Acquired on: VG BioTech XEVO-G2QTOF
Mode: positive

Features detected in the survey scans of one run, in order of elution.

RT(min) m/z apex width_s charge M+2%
9.39 131.534 2.0e2 4 - -
9.39 281.247 1.8e2 3 - -
9.39 156.992 1.9e2 3 - -
9.39 142.991 1.2e2 5 - -
9.40 281.251 1.7e2 3 - -
9.41 158.983 1.4e2 2 - -
9.41 148.060 1.8e2 2 - -
9.42 223.992 1.9e2 6 - -
9.42 140.996 2.1e2 2 - -
9.43 160.099 1.9e2 3 - -
9.43 284.910 1.6e2 5 - -
9.43 335.195 1.8e2 3 - -
9.44 281.247 1.8e2 1 - -
9.44 256.913 1.2e2 3 - -
9.45 255.234 3.0e2 6 - -
9.45 91.501 2.0e2 3 - -
9.45 153.127 1.5e2 8 - -
9.45 224.166 2.5e2 3 - -
9.45 165.984 1.2e2 6 - -
9.45 163.038 3.3e2 3 - -
9.45 297.242 2.0e2 3 - -
9.48 90.510 2.3e2 2 - -
9.48 190.956 2.0e2 3 - -
9.48 102.033 1.4e2 3 - -
9.48 149.931 1.7e2 9 - -
9.48 147.930 1.3e2 16 - -
9.48 114.016 1.2e2 4 - -
9.48 171.146 1.2e2 6 - -
9.49 94.047 1.6e2 4 - -
9.49 91.504 2.8e2 4 - -
9.49 160.095 1.8e2 5 - -
9.50 125.097 1.2e2 1 - -
9.51 279.232 2.7e2 6 - -
9.51 94.044 2.0e2 1 - -
9.51 109.522 1.6e2 1 - -
9.51 255.229 2.1e2 4 - -
9.51 190.953 1.5e2 2 - -
9.52 128.106 2.0e2 2 - -
9.52 142.126 1.7e2 6 - -
9.52 224.161 1.5e2 2 - -
